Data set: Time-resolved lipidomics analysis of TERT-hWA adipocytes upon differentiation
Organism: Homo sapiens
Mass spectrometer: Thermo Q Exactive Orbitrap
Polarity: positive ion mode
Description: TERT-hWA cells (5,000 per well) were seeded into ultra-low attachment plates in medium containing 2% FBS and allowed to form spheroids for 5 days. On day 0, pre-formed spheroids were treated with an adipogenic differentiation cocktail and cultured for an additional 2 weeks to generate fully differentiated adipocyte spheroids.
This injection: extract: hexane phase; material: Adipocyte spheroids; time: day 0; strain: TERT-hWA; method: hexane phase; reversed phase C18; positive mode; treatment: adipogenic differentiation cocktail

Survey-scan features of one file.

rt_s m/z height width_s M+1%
1996 388.791 8.2e3 16 -
1998 472.796 1.8e4 41 -
1998 358.223 1.0e4 90 -
1998 398.813 9.8e3 27 -
1998 354.843 9.4e3 28 -
1998 356.193 8.8e3 44 -
1998 355.289 8.8e3 30 -
1998 636.705 7.7e3 19 -
2001 258.930 1.2e4 71 -
2001 550.787 1.2e4 98 -
2001 408.861 1.2e4 25 -
2001 285.891 1.1e4 49 -
2001 404.808 1.0e4 25 -
2001 428.797 9.8e3 44 -
2001 329.325 7.8e3 22 -
2004 270.972 3.0e4 55 -
2004 268.140 1.0e4 71 -
2004 442.884 9.5e3 22 -
2004 362.255 9.5e3 79 -
2004 618.778 9.4e3 38 -
2004 328.234 7.3e3 25 -
2006 334.916 1.6e4 68 -
2006 482.805 1.0e4 33 -
2006 374.218 9.1e3 49 -
2006 325.897 8.0e3 33 -
2009 296.875 1.0e4 68 -
2009 283.867 1.0e4 71 -
2009 420.901 8.6e3 17 -
2009 298.247 7.1e3 16 -
2012 328.151 8.7e3 30 -
2012 302.161 8.3e3 19 -
2015 402.250 8.9e3 36 -
2018 292.943 1.3e4 77 -
2018 622.739 1.2e4 68 -
2018 338.255 9.8e3 77 -
2018 307.247 8.9e3 60 -
2018 464.287 8.6e3 41 -
2020 525.865 1.7e4 88 -
2020 496.769 1.4e4 82 -
2020 279.033 1.4e4 98 -
2020 726.632 1.3e4 66 -
2020 360.906 1.1e4 66 -
2020 312.166 1.1e4 77 -
2020 255.945 9.9e3 30 -
2020 316.929 9.9e3 44 -
2020 389.947 9.4e3 22 -
2020 480.842 8.9e3 19 -
2020 419.317 8.7e3 27 -
2020 324.202 8.2e3 33 -
2023 540.735 2.9e4 90 -
2023 518.752 2.0e4 88 -
2023 338.925 1.6e4 93 -
2023 439.830 1.5e4 98 -
2023 634.758 1.4e4 66 -
2023 498.783 1.3e4 85 -
2023 446.766 1.1e4 58 -
2023 624.733 9.5e3 57 -
2026 638.703 1.2e4 63 -
2026 376.821 1.1e4 55 -
2026 274.238 9.9e3 66 -
2026 260.002 9.4e3 68 -
2026 368.265 9.0e3 44 -
2028 357.956 2.7e4 88 -
2028 416.908 1.5e4 68 -
2028 660.685 1.2e4 55 -
2028 370.819 1.1e4 74 -
2028 388.235 1.0e4 47 -
2028 504.747 9.7e3 27 -
2028 568.714 9.6e3 49 -
2028 315.273 7.8e3 49 -
2031 704.649 1.1e4 49 -
2031 315.909 1.0e4 60 -
2031 497.833 1.0e4 44 -
2031 296.186 8.3e3 41 -
2034 556.708 1.1e4 74 -
2034 316.003 1.0e4 58 -
2037 566.771 1.8e4 98 -
2037 347.966 1.2e4 82 -
2037 433.820 1.2e4 52 -
2037 356.849 1.1e4 60 -
2037 329.889 1.1e4 71 -
2037 341.862 1.0e4 85 -
2037 354.937 9.4e3 52 -
2037 594.716 8.5e3 14 -
2037 610.186 8.0e3 19 -
2039 476.308 1.0e4 68 -
2039 600.672 1.0e4 90 -
2042 696.788 1.2e4 98 -
2042 526.729 1.1e4 82 -
2042 342.228 1.1e4 71 -
2042 414.776 1.0e4 49 -
2042 404.302 9.5e3 14 -
2042 409.849 9.3e3 49 -
2045 582.743 1.2e4 85 -
2045 293.211 1.2e4 46 -
2045 428.779 9.7e3 55 -
2045 578.691 9.6e3 63 -
2045 287.862 9.6e3 33 -
2045 271.154 8.8e3 19 -
2048 514.756 1.2e4 68 -
